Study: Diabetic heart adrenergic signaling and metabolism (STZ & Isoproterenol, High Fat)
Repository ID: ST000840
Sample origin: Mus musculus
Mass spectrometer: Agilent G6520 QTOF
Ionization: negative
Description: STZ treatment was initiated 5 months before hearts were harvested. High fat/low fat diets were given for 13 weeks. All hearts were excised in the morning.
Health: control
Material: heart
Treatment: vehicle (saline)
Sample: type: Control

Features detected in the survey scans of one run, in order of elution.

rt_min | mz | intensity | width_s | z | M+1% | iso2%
9.45 | 619.038 | 1.0e3 | 18 | - | - | -
9.45 | 657.010 | 9.9e2 | 15 | - | - | -
9.47 | 204.012 | 2.7e3 | 16 | - | - | -
9.47 | 561.080 | 2.5e3 | 16 | - | - | -
9.47 | 371.981 | 2.2e3 | 29 | - | - | -
9.47 | 397.051 | 2.0e3 | 18 | - | - | -
9.47 | 583.063 | 1.1e3 | 17 | - | - | -
9.47 | 758.269 | 1.0e3 | 10 | - | - | -
9.47 | 915.519 | 1.0e3 | 30 | - | - | -
9.47 | 715.233 | 1.0e3 | 16 | - | - | -
9.47 | 633.959 | 9.2e2 | 21 | - | - | -
9.47 | 846.464 | 9.2e2 | 19 | - | - | -
9.47 | 1036.576 | 9.0e2 | 21 | 1 | 77 | -
9.47 | 929.523 | 8.6e2 | 25 | - | - | -
9.47 | 670.557 | 8.3e2 | 39 | - | - | -
9.48 | 590.225 | 3.3e3 | 17 | 1 | 37 | -
9.48 | 488.964 | 1.6e3 | 19 | - | - | -
9.48 | 930.525 | 1.5e3 | 23 | 1 | 61 | -
9.48 | 206.006 | 1.4e3 | 16 | - | - | -
9.48 | 284.945 | 1.2e3 | 17 | - | - | -
9.48 | 285.086 | 9.9e2 | 27 | - | - | -
9.48 | 562.009 | 9.2e2 | 13 | - | - | -
9.48 | 149.024 | 8.6e2 | 24 | - | - | -
9.48 | 126.985 | 8.4e2 | 11 | - | - | -
9.48 | 820.540 | 8.1e2 | 17 | - | - | -
9.50 | 103.033 | 3.0e3 | 20 | - | - | -
9.50 | 455.004 | 1.4e3 | 17 | - | - | -
9.50 | 354.015 | 1.3e3 | 34 | - | - | -
9.50 | 463.021 | 1.3e3 | 19 | - | - | -
9.50 | 358.066 | 8.2e2 | 10 | - | - | -
9.52 | 226.987 | 3.4e3 | 22 | - | - | -
9.52 | 417.014 | 1.2e3 | 11 | - | - | -
9.52 | 452.989 | 1.1e3 | 13 | - | - | -
9.52 | 411.969 | 1.0e3 | 19 | - | - | -
9.52 | 373.978 | 9.5e2 | 24 | - | - | -
9.52 | 648.185 | 8.6e2 | 9 | - | - | -
9.52 | 469.921 | 8.1e2 | 33 | - | - | -
9.52 | 227.186 | 8.0e2 | 40 | - | - | -
9.53 | 405.137 | 2.7e3 | 59 | - | - | -
9.53 | 415.016 | 2.6e3 | 20 | - | - | -
9.53 | 450.991 | 1.9e3 | 18 | - | - | -
9.53 | 846.455 | 1.5e3 | 8 | - | - | -
9.53 | 626.201 | 9.1e2 | 12 | - | - | -
9.53 | 472.975 | 8.9e2 | 16 | - | - | -
9.55 | 574.467 | 9.6e2 | 42 | - | - | -
9.57 | 330.951 | 3.6e3 | 24 | - | - | -
9.57 | 204.011 | 2.3e3 | 8 | - | - | -
9.57 | 138.046 | 1.9e3 | 16 | - | - | -
9.57 | 282.947 | 1.6e3 | 19 | - | - | -
9.57 | 266.978 | 1.2e3 | 19 | - | - | -
9.57 | 417.021 | 9.2e2 | 13 | - | - | -
9.57 | 520.978 | 8.4e2 | 14 | - | - | -
9.58 | 322.937 | 1.2e3 | 16 | - | - | -
9.58 | 828.954 | 9.8e2 | 16 | - | - | -
9.58 | 477.940 | 9.8e2 | 24 | - | - | -
9.58 | 239.910 | 7.9e2 | 15 | - | - | -
9.60 | 312.985 | 2.3e3 | 23 | - | - | -
9.60 | 436.911 | 1.1e3 | 26 | - | - | -
9.60 | 282.237 | 1.0e3 | 131 | - | - | -
9.60 | 429.939 | 9.9e2 | 22 | - | - | -
9.60 | 257.044 | 8.8e2 | 11 | - | - | -
9.60 | 306.983 | 8.7e2 | 25 | - | - | -
9.61 | 264.981 | 3.4e3 | 22 | - | - | -
9.61 | 332.947 | 1.3e3 | 24 | - | - | -
9.61 | 390.904 | 9.6e2 | 20 | - | - | -
9.61 | 289.040 | 8.9e2 | 16 | - | - | -
9.61 | 340.901 | 8.8e2 | 11 | - | - | -
9.61 | 152.930 | 8.4e2 | 15 | - | - | -
9.63 | 99.001 | 2.3e3 | 22 | - | - | -
9.63 | 388.906 | 1.7e3 | 20 | - | - | -
9.63 | 180.995 | 1.6e3 | 27 | - | - | -
9.63 | 370.941 | 1.6e3 | 23 | - | - | -
9.63 | 429.107 | 1.1e3 | 7 | - | - | -
9.63 | 342.900 | 9.4e2 | 16 | - | - | -
9.63 | 431.937 | 8.1e2 | 18 | - | - | -
9.63 | 211.064 | 7.9e2 | 34 | - | - | -
9.65 | 524.276 | 4.2e3 | 18 | - | - | -
9.65 | 378.954 | 1.5e3 | 23 | - | - | -
9.65 | 544.246 | 1.3e3 | 21 | 1 | 39 | -
9.65 | 406.139 | 1.0e3 | 59 | - | - | -
9.66 | 896.558 | 1.5e3 | 82 | - | - | -
9.66 | 393.876 | 1.4e3 | 22 | - | - | -
9.66 | 98.944 | 9.5e2 | 32 | - | - | -
9.68 | 546.258 | 1.5e3 | 18 | - | - | -
9.68 | 446.861 | 9.1e2 | 17 | - | - | -
9.68 | 145.981 | 8.8e2 | 21 | - | - | -
9.70 | 441.110 | 2.5e3 | 45 | - | - | -
9.70 | 784.459 | 1.4e3 | 46 | - | - | -
9.70 | 525.280 | 1.3e3 | 18 | - | - | -
9.70 | 138.991 | 1.2e3 | 16 | - | - | -
9.70 | 599.206 | 9.9e2 | 42 | - | - | -
9.71 | 327.906 | 1.7e3 | 21 | - | - | -
9.71 | 164.968 | 1.5e3 | 27 | - | - | -
9.71 | 335.919 | 1.3e3 | 19 | - | - | -
9.71 | 443.111 | 1.3e3 | 50 | - | - | -
9.71 | 428.898 | 1.2e3 | 17 | - | - | -
9.71 | 222.918 | 1.0e3 | 16 | - | - | -
9.71 | 159.092 | 1.0e3 | 20 | - | - | -
9.71 | 769.456 | 9.9e2 | 30 | - | - | -
9.71 | 465.104 | 8.7e2 | 14 | - | - | -
9.71 | 419.981 | 8.6e2 | 6 | - | - | -
9.71 | 476.901 | 8.3e2 | 12 | - | - | -
9.71 | 247.033 | 8.0e2 | 12 | - | - | -
9.73 | 294.888 | 2.2e3 | 21 | - | - | -
9.73 | 965.966 | 1.6e3 | 73 | - | - | -
9.73 | 156.946 | 1.4e3 | 28 | - | - | -
9.73 | 385.862 | 1.1e3 | 10 | - | - | -
9.73 | 270.931 | 1.0e3 | 21 | - | - | -
9.73 | 285.083 | 9.8e2 | 32 | - | - | -
9.75 | 228.919 | 3.7e3 | 22 | - | - | -
9.75 | 287.915 | 2.2e3 | 25 | - | - | -
9.75 | 204.958 | 1.6e3 | 24 | - | - | -
9.75 | 829.470 | 1.0e3 | 32 | - | - | -
9.76 | 864.542 | 1.7e3 | 66 | - | - | -
9.76 | 240.869 | 1.5e3 | 26 | - | - | -
9.76 | 334.880 | 1.1e3 | 15 | - | - | -
9.76 | 844.492 | 1.0e3 | 45 | - | - | -
9.76 | 458.808 | 9.1e2 | 9 | - | - | -
9.76 | 991.951 | 8.4e2 | 15 | - | - | -
9.76 | 820.533 | 8.4e2 | 14 | - | - | -
9.76 | 522.264 | 8.1e2 | 8 | - | - | -
9.78 | 162.950 | 2.0e3 | 24 | - | - | -
9.78 | 198.950 | 1.3e3 | 40 | - | - | -
9.78 | 269.949 | 1.3e3 | 20 | - | - | -
9.78 | 229.958 | 1.2e3 | 21 | - | - | -
9.78 | 329.910 | 1.1e3 | 13 | - | - | -
9.78 | 392.836 | 9.0e2 | 16 | - | - | -
9.78 | 138.934 | 8.7e2 | 23 | - | - | -
9.78 | 93.028 | 8.3e2 | 17 | - | - | -
9.78 | 974.570 | 7.8e2 | 54 | - | - | -
9.80 | 180.916 | 3.3e3 | 23 | - | - | -
9.80 | 176.972 | 2.2e3 | 43 | - | - | -
9.80 | 400.852 | 1.1e3 | 22 | - | - | -
9.80 | 289.918 | 1.1e3 | 18 | - | - | -
9.80 | 429.104 | 1.0e3 | 17 | - | - | -
9.81 | 286.876 | 2.1e3 | 22 | - | - | -
9.81 | 345.873 | 1.5e3 | 25 | - | - | -
9.81 | 327.215 | 1.2e3 | 45 | - | - | -
9.81 | 410.804 | 1.1e3 | 14 | - | - | -
9.81 | 288.873 | 9.2e2 | 11 | - | - | -
9.81 | 810.471 | 8.8e2 | 24 | 1 | 44 | -
9.83 | 238.871 | 2.5e3 | 26 | - | - | -
9.83 | 347.873 | 1.2e3 | 18 | - | - | -
9.83 | 344.833 | 1.1e3 | 23 | - | - | -
9.83 | 865.545 | 9.3e2 | 75 | - | - | -
9.83 | 155.056 | 8.6e2 | 8 | - | - | -
9.83 | 251.017 | 8.2e2 | 16 | - | - | -
9.85 | 116.958 | 3.2e3 | 42 | - | - | -
9.85 | 248.881 | 1.8e3 | 26 | - | - | -
9.85 | 352.845 | 1.8e3 | 20 | - | - | -
9.85 | 182.912 | 1.2e3 | 22 | - | - | -
9.85 | 231.969 | 1.0e3 | 13 | - | - | -
9.85 | 362.798 | 9.0e2 | 22 | - | - | -
9.85 | 208.010 | 8.5e2 | 20 | - | - | -
9.86 | 165.998 | 1.1e3 | 13 | - | - | -
9.86 | 233.031 | 8.7e2 | 12 | - | - | -
9.86 | 364.796 | 8.5e2 | 20 | - | - | -
9.86 | 177.030 | 8.0e2 | 6 | - | - | -
9.88 | 198.880 | 2.8e3 | 34 | - | - | -
9.88 | 306.839 | 1.4e3 | 25 | - | - | -
9.90 | 154.936 | 1.1e3 | 32 | - | - | -
9.90 | 74.019 | 1.0e3 | 26 | - | - | -
9.90 | 222.922 | 9.5e2 | 13 | - | - | -
9.90 | 296.829 | 7.9e2 | 15 | - | - | -
9.91 | 304.841 | 2.1e3 | 26 | - | - | -
9.91 | 833.517 | 7.9e2 | 15 | - | - | -
9.93 | 260.829 | 9.8e2 | 29 | - | - | -
9.93 | 810.477 | 9.2e2 | 10 | - | - | -
9.93 | 216.022 | 8.0e2 | 9 | - | - | -
9.93 | 337.857 | 7.9e2 | 12 | - | - | -
9.95 | 153.018 | 2.8e3 | 20 | - | - | -
9.95 | 233.991 | 1.2e3 | 19 | - | - | -
9.96 | 118.961 | 9.0e2 | 22 | - | - | -
9.96 | 598.469 | 8.8e2 | 10 | - | - | -
9.96 | 247.030 | 8.2e2 | 10 | - | - | -
9.96 | 301.042 | 7.9e2 | 27 | - | - | -
9.98 | 161.983 | 1.8e3 | 20 | - | - | -
9.98 | 443.114 | 1.0e3 | 5 | - | - | -
9.98 | 298.826 | 8.3e2 | 18 | - | - | -
10.00 | 847.460 | 1.1e3 | 26 | - | - | -
10.00 | 210.974 | 8.7e2 | 18 | - | - | -
10.00 | 670.554 | 8.7e2 | 39 | - | - | -
10.00 | 314.794 | 8.3e2 | 23 | - | - | -
10.01 | 258.834 | 2.6e3 | 26 | - | - | -
10.01 | 241.911 | 8.6e2 | 9 | - | - | -
10.03 | 256.837 | 2.9e3 | 25 | - | - | -
10.03 | 200.877 | 2.0e3 | 33 | - | - | -
10.03 | 878.402 | 9.1e2 | 17 | - | - | -
10.03 | 316.790 | 9.1e2 | 28 | - | - | -
10.06 | 114.012 | 2.5e3 | 24 | - | - | -
10.06 | 269.962 | 8.4e2 | 17 | - | - | -
10.08 | 709.914 | 1.6e3 | 47 | - | - | -
10.08 | 890.509 | 1.0e3 | 95 | 1 | 62 | -
10.08 | 991.925 | 9.8e2 | 50 | - | - | -
10.08 | 152.926 | 8.7e2 | 43 | - | - | -
10.08 | 806.478 | 8.3e2 | 11 | - | - | -
10.10 | 188.994 | 2.8e3 | 26 | - | - | -
10.10 | 248.824 | 1.1e3 | 24 | - | - | -
10.10 | 252.818 | 9.4e2 | 23 | - | - | -
10.10 | 198.952 | 7.8e2 | 4 | - | - | -
10.11 | 250.821 | 1.5e3 | 26 | - | - | -
10.11 | 137.025 | 1.1e3 | 14 | - | - | -
10.11 | 429.067 | 8.1e2 | 6 | - | - | -
10.13 | 628.518 | 3.4e3 | 86 | - | - | -
10.13 | 113.027 | 3.3e3 | 24 | - | - | -
10.13 | 110.064 | 1.6e3 | 32 | - | - | -
10.13 | 190.991 | 1.1e3 | 24 | - | - | -
10.13 | 732.495 | 9.4e2 | 29 | - | - | -
10.13 | 598.476 | 8.0e2 | 15 | - | - | -
10.15 | 833.487 | 9.2e2 | 8 | 1 | 56 | -
10.15 | 860.499 | 9.0e2 | 30 | - | - | -
10.16 | 819.546 | 1.3e3 | 92 | - | - | -
10.16 | 519.089 | 1.2e3 | 23 | - | - | -
10.16 | 782.512 | 1.0e3 | 25 | - | - | -
10.16 | 668.546 | 8.0e2 | 40 | - | - | -
10.18 | 441.113 | 4.3e3 | 33 | - | - | -
10.18 | 821.439 | 2.4e3 | 35 | - | - | -
10.18 | 885.512 | 1.1e3 | 34 | - | - | -
10.20 | 357.822 | 1.5e3 | 34 | - | - | -
10.20 | 731.494 | 1.3e3 | 29 | - | - | -
10.21 | 181.997 | 2.1e3 | 16 | - | - | -
10.21 | 132.910 | 1.2e3 | 32 | - | - | -
10.21 | 227.187 | 9.7e2 | 10 | - | - | -
10.21 | 833.492 | 9.5e2 | 18 | 1 | 54 | -
10.21 | 194.895 | 8.7e2 | 18 | - | - | -
10.23 | 214.030 | 3.1e3 | 9 | - | - | -
10.23 | 421.207 | 2.4e3 | 36 | - | - | -
10.23 | 781.508 | 1.9e3 | 32 | - | - | -
10.23 | 630.517 | 1.6e3 | 81 | - | - | -
10.23 | 137.026 | 1.3e3 | 34 | - | - | -
10.23 | 823.446 | 1.0e3 | 28 | - | - | -
10.24 | 235.026 | 3.7e3 | 18 | - | - | -
10.24 | 367.225 | 1.7e3 | 23 | 1 | 31 | -
10.24 | 629.521 | 1.7e3 | 82 | - | - | -
10.24 | 248.958 | 1.2e3 | 50 | - | - | -
10.24 | 355.825 | 8.8e2 | 31 | - | - | -
10.24 | 700.454 | 8.5e2 | 19 | - | - | -
10.26 | 768.509 | 1.2e3 | 25 | - | - | -
10.26 | 271.990 | 1.0e3 | 8 | - | - | -
10.26 | 211.083 | 9.4e2 | 9 | - | - | -
10.26 | 791.515 | 9.2e2 | 7 | - | - | -
10.28 | 94.918 | 4.2e3 | 31 | - | - | -
10.28 | 806.468 | 9.8e2 | 6 | - | - | -
10.28 | 807.509 | 9.1e2 | 18 | - | - | -
10.28 | 988.440 | 8.2e2 | 22 | - | - | -
10.29 | 150.876 | 3.6e3 | 28 | - | - | -
10.29 | 443.111 | 2.1e3 | 28 | - | - | -
10.29 | 210.830 | 1.6e3 | 20 | - | - | -
10.29 | 959.940 | 1.5e3 | 238 | - | - | -
10.29 | 832.513 | 8.2e2 | 22 | - | - | -
10.29 | 115.031 | 7.9e2 | 11 | - | - | -
10.29 | 795.529 | 7.9e2 | 33 | - | - | -
10.31 | 214.033 | 2.9e3 | 12 | - | - | -
10.31 | 984.443 | 1.5e3 | 22 | - | - | -
10.31 | 911.519 | 1.3e3 | 29 | - | - | -
10.31 | 249.025 | 1.3e3 | 12 | - | - | -
10.31 | 251.089 | 1.3e3 | 22 | - | - | -
10.31 | 212.827 | 1.1e3 | 10 | - | - | -
10.31 | 209.011 | 9.2e2 | 14 | - | - | -
10.31 | 265.123 | 8.9e2 | 15 | - | - | -
10.31 | 210.919 | 7.9e2 | 14 | - | - | -
10.33 | 136.883 | 1.7e3 | 28 | - | - | -
10.33 | 765.510 | 1.7e3 | 29 | - | - | -
10.33 | 847.462 | 1.5e3 | 35 | - | - | -
10.33 | 154.870 | 1.5e3 | 26 | - | - | -
10.33 | 749.479 | 9.3e2 | 12 | - | - | -
10.33 | 160.831 | 8.8e2 | 20 | - | - | -
10.33 | 558.572 | 8.7e2 | 17 | - | - | -
10.33 | 904.414 | 8.6e2 | 17 | - | - | -
10.33 | 1044.398 | 8.0e2 | 23 | - | - | -
10.34 | 247.103 | 2.7e3 | 11 | - | - | -
10.34 | 986.440 | 1.6e3 | 22 | 1 | 63 | -
10.34 | 272.783 | 1.5e3 | 11 | - | - | -
10.34 | 699.449 | 1.5e3 | 21 | - | - | -
10.34 | 325.016 | 1.4e3 | 26 | - | - | -
10.34 | 878.394 | 1.3e3 | 33 | 1 | 60 | 87
10.34 | 394.085 | 1.3e3 | 12 | - | - | -
10.34 | 345.073 | 1.2e3 | 25 | - | - | -
10.34 | 215.021 | 1.1e3 | 20 | - | - | -
10.34 | 562.565 | 9.1e2 | 16 | - | - | -
10.34 | 96.914 | 8.4e2 | 18 | - | - | -
10.34 | 936.349 | 8.3e2 | 15 | - | - | -
10.36 | 822.436 | 2.2e3 | 37 | - | - | -
10.36 | 213.042 | 2.1e3 | 9 | - | - | -
10.36 | 794.525 | 1.6e3 | 41 | - | - | -
10.36 | 135.021 | 1.5e3 | 16 | - | - | -
10.36 | 272.780 | 1.5e3 | 20 | - | - | -
10.36 | 848.455 | 1.3e3 | 31 | 1 | 48 | -
10.36 | 444.654 | 1.3e3 | 15 | - | - | -
10.36 | 330.905 | 1.0e3 | 10 | - | - | -
10.36 | 985.448 | 9.8e2 | 19 | - | - | -
10.36 | 791.523 | 9.4e2 | 25 | - | - | -
10.38 | 926.486 | 3.3e3 | 25 | 1 | 58 | 78
10.38 | 247.028 | 3.3e3 | 22 | - | - | -
10.38 | 208.922 | 1.9e3 | 16 | - | - | -
10.38 | 312.893 | 1.6e3 | 12 | - | - | -
10.38 | 328.740 | 1.5e3 | 16 | 3 | 36 | -
10.38 | 232.911 | 1.4e3 | 18 | - | - | -
10.38 | 249.021 | 1.2e3 | 8 | - | - | -
10.38 | 198.944 | 1.1e3 | 17 | - | - | -
10.38 | 324.747 | 9.3e2 | 15 | - | - | -
10.38 | 991.917 | 7.9e2 | 129 | - | - | -
10.39 | 395.082 | 3.8e3 | 13 | 1 | 24 | -
10.39 | 258.907 | 3.0e3 | 11 | - | - | -
10.39 | 326.744 | 1.9e3 | 18 | - | - | -
10.39 | 442.115 | 1.8e3 | 30 | - | - | -
10.39 | 442.657 | 1.4e3 | 15 | - | - | -
10.39 | 446.651 | 1.2e3 | 17 | - | - | -
10.39 | 502.610 | 1.2e3 | 17 | - | - | -
10.39 | 208.832 | 1.0e3 | 19 | - | - | -
10.39 | 560.567 | 1.0e3 | 14 | - | - | -
10.39 | 500.614 | 1.0e3 | 18 | - | - | -
10.39 | 844.520 | 1.0e3 | 14 | - | - | -
10.39 | 384.700 | 8.7e2 | 16 | - | - | -
10.39 | 386.700 | 7.8e2 | 11 | - | - | -
10.41 | 152.873 | 3.5e3 | 28 | - | - | -
10.41 | 254.021 | 2.4e3 | 7 | - | - | -
10.41 | 248.961 | 1.2e3 | 8 | - | - | -
10.41 | 504.607 | 1.2e3 | 15 | - | - | -
10.41 | 304.080 | 9.5e2 | 10 | - | - | -
10.41 | 930.483 | 9.1e2 | 28 | - | - | -
10.43 | 846.456 | 2.8e3 | 69 | - | - | -
10.43 | 195.032 | 1.6e3 | 12 | - | - | -
10.43 | 217.105 | 1.5e3 | 11 | - | - | -
10.43 | 144.037 | 1.1e3 | 5 | - | - | -
10.43 | 269.967 | 1.0e3 | 27 | - | - | -
10.44 | 283.054 | 2.1e3 | 9 | - | - | -
10.44 | 203.003 | 1.5e3 | 5 | - | - | -
10.44 | 269.962 | 1.1e3 | 16 | - | - | -
10.44 | 469.081 | 9.3e2 | 21 | - | - | -
10.44 | 195.800 | 8.6e2 | 6 | - | - | -
10.46 | 270.961 | 3.1e3 | 12 | - | - | -
10.48 | 198.880 | 3.2e3 | 41 | - | - | -
10.48 | 256.837 | 2.8e3 | 28 | - | - | -
10.48 | 258.834 | 2.4e3 | 31 | - | - | -
10.48 | 167.027 | 1.3e3 | 7 | - | - | -
10.48 | 958.206 | 9.3e2 | 7 | - | - | -
10.49 | 238.871 | 2.6e3 | 30 | - | - | -
10.49 | 176.972 | 1.6e3 | 9 | - | - | -
10.49 | 243.053 | 1.5e3 | 13 | - | - | -
10.49 | 260.828 | 9.8e2 | 10 | - | - | -
10.51 | 228.919 | 2.3e3 | 41 | - | - | -
10.51 | 240.869 | 1.9e3 | 28 | - | - | -
10.51 | 162.949 | 1.6e3 | 11 | - | - | -
10.51 | 306.838 | 1.4e3 | 29 | - | - | -
10.51 | 896.554 | 8.6e2 | 16 | - | - | -
10.51 | 180.996 | 8.6e2 | 6 | - | - | -
10.51 | 204.958 | 8.4e2 | 10 | - | - | -
10.53 | 294.888 | 1.6e3 | 16 | - | - | -
10.53 | 503.154 | 1.0e3 | 10 | - | - | -
10.54 | 180.915 | 2.8e3 | 44 | - | - | -
10.54 | 352.845 | 1.6e3 | 33 | - | - | -
10.54 | 344.834 | 1.1e3 | 5 | - | - | -
10.54 | 410.802 | 1.0e3 | 26 | - | - | -
10.54 | 334.881 | 9.8e2 | 6 | - | - | -
10.56 | 400.850 | 1.1e3 | 10 | - | - | -
10.56 | 362.798 | 1.1e3 | 19 | - | - | -
10.56 | 288.873 | 9.6e2 | 8 | - | - | -
10.56 | 392.837 | 8.7e2 | 10 | - | - | -
10.58 | 286.875 | 2.2e3 | 30 | - | - | -
10.58 | 304.841 | 2.1e3 | 32 | - | - | -
10.58 | 214.036 | 1.8e3 | 18 | - | - | -
10.58 | 248.881 | 1.7e3 | 34 | - | - | -
10.58 | 344.832 | 1.3e3 | 23 | - | - | -
10.58 | 283.051 | 1.2e3 | 4 | - | - | -
10.58 | 117.016 | 9.9e2 | 16 | - | - | -
10.58 | 412.798 | 8.8e2 | 13 | - | - | -
10.58 | 166.942 | 8.2e2 | 7 | - | - | -
10.59 | 116.016 | 3.5e3 | 16 | - | - | -
10.59 | 257.054 | 8.6e2 | 8 | - | - | -
10.59 | 210.945 | 8.0e2 | 9 | - | - | -
10.61 | 216.959 | 2.4e3 | 17 | - | - | -
10.61 | 765.500 | 1.1e3 | 21 | - | - | -
10.61 | 214.942 | 8.3e2 | 15 | - | - | -
10.63 | 129.009 | 3.9e3 | 20 | - | - | -
10.63 | 150.989 | 3.1e3 | 15 | - | - | -
10.63 | 208.945 | 1.8e3 | 7 | - | - | -
10.63 | 222.001 | 1.6e3 | 17 | - | - | -
10.63 | 182.913 | 1.3e3 | 20 | - | - | -
10.63 | 232.989 | 1.2e3 | 14 | - | - | -
10.64 | 87.002 | 4.1e3 | 15 | - | - | -
10.64 | 190.982 | 1.8e3 | 17 | - | - | -
10.64 | 206.981 | 1.6e3 | 12 | - | - | -
10.64 | 260.832 | 8.9e2 | 18 | - | - | -
10.66 | 221.998 | 1.4e3 | 15 | - | - | -
10.66 | 397.055 | 1.3e3 | 11 | - | - | -
10.66 | 160.034 | 9.6e2 | 10 | - | - | -
10.66 | 271.984 | 8.0e2 | 7 | - | - | -
10.68 | 244.988 | 1.6e3 | 11 | - | - | -
10.68 | 874.487 | 1.6e3 | 16 | - | - | -
10.68 | 172.010 | 1.5e3 | 10 | - | - | -
10.68 | 130.042 | 1.2e3 | 11 | - | - | -
10.68 | 313.037 | 1.0e3 | 8 | - | - | -
10.69 | 208.949 | 1.3e3 | 7 | - | - | -
10.69 | 144.959 | 1.2e3 | 11 | - | - | -
10.69 | 233.030 | 7.8e2 | 17 | - | - | -
10.71 | 168.954 | 1.9e3 | 17 | - | - | -
10.71 | 143.043 | 1.7e3 | 18 | - | - | -
10.71 | 72.987 | 8.3e2 | 17 | - | - | -
10.73 | 181.039 | 4.3e3 | 12 | 1 | 15 | -
